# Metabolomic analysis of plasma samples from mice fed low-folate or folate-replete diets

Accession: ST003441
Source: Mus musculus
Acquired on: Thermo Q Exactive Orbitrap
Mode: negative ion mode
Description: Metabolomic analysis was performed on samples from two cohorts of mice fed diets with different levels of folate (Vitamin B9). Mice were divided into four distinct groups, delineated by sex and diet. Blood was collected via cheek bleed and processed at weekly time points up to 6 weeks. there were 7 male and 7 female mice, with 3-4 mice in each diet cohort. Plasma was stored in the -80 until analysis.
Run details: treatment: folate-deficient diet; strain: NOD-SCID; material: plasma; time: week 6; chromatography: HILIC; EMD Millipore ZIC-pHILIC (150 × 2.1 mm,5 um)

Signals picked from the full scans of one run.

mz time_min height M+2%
194.986 8.50 4.6e4 -
226.977 8.50 4.5e4 -
224.014 8.50 4.2e4 -
197.808 8.52 4.0e5 -
346.163 8.52 2.6e5 -
199.805 8.52 1.9e5 -
236.963 8.52 1.6e5 -
246.099 8.52 1.5e5 -
887.923 8.52 1.1e5 -
288.993 8.52 8.3e4 -
290.991 8.52 7.5e4 -
189.041 8.52 4.4e4 -
99.009 8.54 3.0e5 -
138.860 8.54 2.5e5 -
111.009 8.54 1.9e5 -
193.014 8.54 1.5e5 -
292.087 8.54 1.0e5 -
986.692 8.54 9.6e4 -
112.988 8.54 8.8e4 -
807.201 8.54 8.7e4 -
280.096 8.54 8.0e4 -
195.011 8.54 6.7e4 -
887.721 8.54 6.3e4 -
264.758 8.54 5.9e4 -
292.005 8.54 5.7e4 -
255.882 8.54 5.7e4 -
253.884 8.54 5.4e4 -
201.802 8.54 4.9e4 -
228.010 8.54 4.8e4 -
203.093 8.54 4.7e4 -
326.092 8.54 4.1e4 -
173.009 8.56 4.4e5 -
142.999 8.56 4.2e5 -
174.829 8.56 2.7e5 -
136.878 8.56 2.4e5 -
114.031 8.56 2.2e5 -
149.046 8.56 1.6e5 -
238.961 8.56 1.4e5 -
232.083 8.56 9.8e4 -
182.825 8.56 7.4e4 -
305.055 8.56 6.8e4 -
376.867 8.56 6.3e4 -
204.031 8.56 6.2e4 -
290.007 8.56 6.1e4 -
210.983 8.56 5.5e4 -
145.015 8.56 5.3e4 -
329.153 8.56 4.8e4 -
648.146 8.56 4.7e4 -
358.856 8.56 3.8e4 -
217.049 8.58 3.4e5 -
239.115 8.58 2.8e5 -
219.046 8.58 1.4e5 -
226.013 8.58 1.3e5 -
285.046 8.58 1.1e5 -
152.884 8.58 1.0e5 -
247.041 8.58 8.7e4 -
140.873 8.58 8.4e4 -
275.936 8.58 7.7e4 -
417.180 8.58 6.3e4 -
260.918 8.58 5.9e4 -
216.810 8.58 5.1e4 -
338.053 8.58 4.6e4 -
284.775 8.58 3.8e4 -
842.307 8.60 3.8e5 -
209.935 8.60 3.0e5 -
138.876 8.60 2.4e5 -
336.899 8.60 2.1e5 -
262.094 8.60 2.0e5 -
276.932 8.60 1.8e5 -
268.902 8.60 1.5e5 -
311.912 8.60 1.4e5 -
329.923 8.60 1.1e5 -
257.925 8.60 1.1e5 -
259.921 8.60 9.0e4 -
888.121 8.60 8.5e4 -
212.929 8.60 8.2e4 -
211.932 8.60 7.9e4 -
888.021 8.60 7.7e4 -
807.382 8.60 6.6e4 -
218.811 8.60 5.9e4 -
289.909 8.60 5.8e4 -
335.903 8.60 4.7e4 -
336.960 8.60 4.6e4 -
288.909 8.62 4.3e5 -
233.925 8.62 1.6e5 -
212.057 8.62 5.7e4 -
154.869 8.62 4.9e4 -
220.808 8.62 4.8e4 -
198.089 8.64 3.6e5 -
364.954 8.64 2.0e5 -
362.957 8.64 1.4e5 -
287.912 8.64 1.4e5 -
247.061 8.64 1.2e5 -
269.014 8.64 9.7e4 -
152.872 8.64 9.3e4 -
396.984 8.64 9.2e4 -
364.890 8.64 9.0e4 -
172.073 8.64 8.4e4 -
464.982 8.64 8.0e4 -
197.958 8.64 7.1e4 -
387.004 8.64 6.0e4 -
864.287 8.64 4.9e4 -
311.125 8.64 3.8e4 -
438.985 8.66 2.5e5 -
420.647 8.66 2.2e5 -
275.054 8.66 2.2e5 -
71.014 8.66 2.1e5 -
144.870 8.66 1.8e5 -
549.057 8.66 1.8e5 -
265.020 8.66 1.7e5 -
463.094 8.66 1.5e5 -
234.922 8.66 1.0e5 -
994.796 8.66 9.5e4 -
266.804 8.66 8.1e4 -
310.903 8.66 6.6e4 -
270.798 8.66 6.0e4 -
548.060 8.66 5.6e4 -
210.843 8.66 5.5e4 -
398.982 8.66 4.9e4 -
238.022 8.66 4.2e4 -
159.845 8.66 4.1e4 -
506.060 8.68 3.2e5 -
792.536 8.68 1.7e5 -
406.903 8.68 1.5e5 -
353.090 8.68 1.0e5 -
320.093 8.68 1.0e5 -
95.014 8.68 9.4e4 -
223.009 8.68 9.4e4 -
276.997 8.68 6.7e4 -
292.892 8.68 6.4e4 -
469.087 8.68 6.1e4 -
323.009 8.68 5.5e4 -
366.887 8.68 5.3e4 -
96.985 8.68 5.1e4 -
162.843 8.68 4.1e4 -
470.083 8.70 4.3e5 -
96.922 8.70 1.7e5 -
323.001 8.70 1.1e5 -
110.899 8.70 8.9e4 -
795.557 8.70 5.7e4 -
146.867 8.72 2.1e5 -
346.892 8.72 1.0e5 -
306.014 8.72 8.7e4 -
148.864 8.72 6.9e4 -
816.535 8.72 6.8e4 -
160.062 8.74 2.7e5 -
189.089 8.74 1.7e5 -
137.025 8.74 1.4e5 -
384.972 8.74 1.2e5 -
405.080 8.74 1.1e5 -
102.020 8.74 8.0e4 -
241.029 8.74 6.9e4 -
447.033 8.74 6.2e4 -
403.083 8.75 3.8e5 -
233.044 8.75 2.0e5 -
290.089 8.75 1.7e5 -
285.115 8.75 1.1e5 -
108.902 8.75 1.0e5 -
206.104 8.75 9.9e4 -
402.087 8.75 9.4e4 -
106.041 8.75 4.7e4 -
105.019 8.77 1.7e5 -
129.056 8.77 1.7e5 -
235.041 8.77 1.2e5 -
268.801 8.77 1.1e5 -
342.131 8.77 9.3e4 -
277.051 8.77 7.0e4 -
112.999 8.77 6.7e4 -
542.979 8.77 6.3e4 -
135.895 8.77 4.9e4 -
158.083 8.77 4.9e4 -
134.895 8.79 4.4e5 -
217.019 8.79 4.1e5 -
217.022 8.79 3.5e5 -
117.020 8.79 3.0e5 -
116.035 8.79 1.9e5 -
216.946 8.79 1.5e5 -
142.051 8.79 1.4e5 -
483.023 8.79 1.1e5 -
211.974 8.79 1.1e5 -
822.568 8.79 8.5e4 -
175.025 8.79 7.6e4 -
125.036 8.79 7.1e4 -
189.982 8.79 6.2e4 -
160.842 8.81 3.3e5 -
174.829 8.81 2.5e5 -
157.051 8.81 1.9e5 -
150.887 8.81 1.2e5 -
176.826 8.81 1.2e5 -
424.068 8.81 1.2e5 -
217.114 8.81 1.1e5 -
185.082 8.81 9.7e4 -
307.085 8.81 7.6e4 -
378.073 8.81 7.1e4 -
173.082 8.81 7.0e4 -
82.954 8.81 6.9e4 -
127.015 8.81 5.9e4 -
162.839 8.83 2.3e5 -
88.004 8.83 1.6e5 -
125.900 8.83 1.3e5 -
366.921 8.83 7.0e4 -
260.980 8.85 2.1e5 -
322.083 8.85 1.5e5 -
213.972 8.85 7.1e4 -
117.056 8.85 6.5e4 -
80.965 8.87 3.5e5 -
114.056 8.87 3.4e5 -
306.101 8.87 3.0e5 -
159.067 8.87 1.7e5 -
485.020 8.87 9.8e4 -
103.999 8.87 7.6e4 -
305.104 8.87 7.3e4 -
195.811 8.89 3.8e5 -
214.019 8.89 1.2e5 -
176.010 8.89 1.0e5 -
143.072 8.89 8.9e4 -
169.087 8.89 8.5e4 -
72.009 8.89 5.8e4 -
427.127 8.89 5.6e4 -
84.009 8.89 3.9e4 -
298.115 8.91 4.2e5 -
367.131 8.91 2.9e5 -
199.805 8.91 2.5e5 -
385.117 8.91 2.3e5 -
212.021 8.91 2.3e5 -
379.070 8.91 2.1e5 -
162.077 8.91 1.3e5 -
131.066 8.91 9.5e4 -
342.112 8.91 9.4e4 -
223.029 8.91 8.4e4 -
125.900 8.93 3.2e5 -
162.070 8.93 3.1e5 -
155.060 8.93 2.2e5 -
137.036 8.93 1.9e5 -
83.014 8.93 1.9e5 -
74.025 8.93 1.8e5 -
294.070 8.93 1.7e5 -
110.072 8.93 1.4e5 -
154.056 8.93 1.2e5 -
347.076 8.93 1.1e5 -
154.058 8.93 9.2e4 -
324.083 8.93 8.7e4 -
227.202 8.93 8.1e4 -
411.166 8.93 7.2e4 -
118.080 8.93 5.6e4 -
256.096 8.95 4.0e5 -
328.117 8.95 2.2e5 -
343.138 8.95 1.1e5 -
91.778 8.95 9.0e4 -
284.268 8.95 8.2e4 -
557.161 8.95 8.0e4 -
226.049 8.95 7.9e4 -
249.150 8.95 7.7e4 -
118.041 8.95 6.5e4 -
239.060 8.95 5.7e4 -
78.959 8.95 5.5e4 -
139.052 8.95 5.5e4 -
177.041 8.97 3.9e5 -
197.023 8.97 2.7e5 -
387.166 8.97 2.4e5 -
316.116 8.97 1.3e5 -
136.052 8.97 1.1e5 -
367.137 8.97 1.1e5 -
553.163 8.97 1.0e5 -
221.033 8.97 9.6e4 -
152.044 8.97 9.6e4 -
393.102 8.97 8.6e4 -
384.120 8.97 6.4e4 -
154.113 8.97 4.5e4 -
188.021 8.99 3.2e5 -
334.126 8.99 2.6e5 -
139.007 8.99 2.4e5 -
112.052 8.99 1.3e5 -
571.151 8.99 1.1e5 -
205.036 8.99 9.8e4 -
265.148 8.99 8.6e4 -
218.041 8.99 8.3e4 -
316.125 8.99 6.2e4 -
146.025 8.99 6.1e4 -
283.114 9.00 2.8e5 -
341.151 9.00 1.5e5 -
190.018 9.00 1.3e5 -
563.165 9.00 1.1e5 -
74.991 9.00 6.4e4 -
439.149 9.02 4.3e5 -
212.066 9.02 1.6e5 -
215.056 9.02 1.2e5 -
870.592 9.02 8.3e4 -
633.178 9.02 6.0e4 -
130.051 9.04 3.8e5 -
92.048 9.04 3.4e5 -
268.104 9.04 2.0e5 -
549.057 9.04 7.7e4 -
183.103 9.04 6.2e4 -
155.070 9.04 5.1e4 -
75.009 9.06 2.4e5 -
224.066 9.06 1.3e5 -
426.067 9.06 9.7e4 -
218.807 9.06 8.9e4 -
125.018 9.06 6.5e4 -
187.062 9.06 6.0e4 -
367.069 9.06 6.0e4 -
544.157 9.06 5.8e4 -
125.900 9.08 4.2e5 -
176.044 9.08 2.3e5 -
463.094 9.08 2.0e5 -
310.115 9.08 1.4e5 -
155.108 9.08 5.4e4 -
305.065 9.08 5.1e4 -
85.009 9.08 5.0e4 -
83.014 9.10 2.6e5 -
390.145 9.10 1.5e5 -
218.811 9.10 1.3e5 -
171.835 9.10 6.7e4 -
735.222 9.10 6.3e4 -
81.035 9.10 5.9e4 -
141.020 9.10 5.2e4 -
214.951 9.12 2.2e5 -
97.030 9.12 1.6e5 -
139.985 9.12 1.3e5 -
221.013 9.12 1.2e5 -
278.982 9.12 1.1e5 -
261.060 9.12 1.0e5 -
215.121 9.12 8.5e4 -
185.056 9.12 8.1e4 -
127.021 9.12 7.6e4 -
235.041 9.12 7.5e4 -
848.604 9.12 7.0e4 -
120.070 9.12 6.4e4 -
116.973 9.12 6.4e4 -
141.092 9.12 5.5e4 -
470.083 9.12 5.4e4 -
91.029 9.12 4.9e4 -
360.124 9.14 2.2e5 -
239.023 9.14 1.9e5 -
303.922 9.14 1.7e5 -
220.808 9.14 1.3e5 -
257.820 9.14 1.0e5 -
341.896 9.14 8.9e4 -
269.045 9.14 8.3e4 -
217.116 9.14 7.1e4 -
320.009 9.14 7.0e4 -
167.837 9.14 5.1e4 -
73.030 9.16 3.1e5 -
153.017 9.16 2.1e5 -
275.000 9.16 1.9e5 -
72.993 9.16 1.7e5 -
269.088 9.16 1.1e5 -
305.919 9.16 1.1e5 -
255.823 9.16 8.8e4 -
381.102 9.16 7.9e4 -
284.032 9.16 5.9e4 -
125.025 9.18 3.3e5 -
83.014 9.18 3.1e5 -
141.017 9.18 2.1e5 -
118.981 9.18 1.8e5 -
307.085 9.18 1.7e5 -
247.130 9.18 1.7e5 -
176.826 9.18 1.1e5 -
216.810 9.18 1.1e5 -
339.898 9.18 1.0e5 -
185.155 9.18 9.1e4 -
324.119 9.18 7.7e4 -
299.099 9.18 7.4e4 -
112.017 9.18 7.3e4 -
141.005 9.18 6.8e4 -
149.046 9.20 3.8e5 -
401.076 9.20 1.6e5 -
148.991 9.20 1.4e5 -
154.060 9.20 1.4e5 -
314.100 9.20 1.2e5 -
99.045 9.20 1.0e5 -
187.042 9.20 8.5e4 -
110.025 9.20 7.2e4 -
490.979 9.20 6.4e4 -
389.088 9.20 6.2e4 -
136.052 9.20 6.1e4 -
280.237 9.20 4.1e4 -
217.038 9.22 3.3e5 -
221.801 9.22 2.8e5 -
446.086 9.22 2.4e5 -
205.053 9.22 1.9e5 -
168.050 9.22 1.1e5 -
233.155 9.22 1.0e5 -
201.039 9.22 7.4e4 -
322.104 9.22 5.0e4 -
117.075 9.22 4.1e4 -
322.114 9.24 2.2e5 -
427.073 9.24 1.7e5 -
633.135 9.24 1.3e5 -
249.047 9.24 7.5e4 -
184.062 9.24 5.7e4 -
169.087 9.24 5.1e4 -
223.799 9.25 4.0e5 -
239.065 9.25 3.8e5 -
535.157 9.25 3.8e5 -
444.087 9.25 3.3e5 -
225.796 9.25 2.8e5 -
187.073 9.25 2.6e5 -
300.121 9.25 2.0e5 -
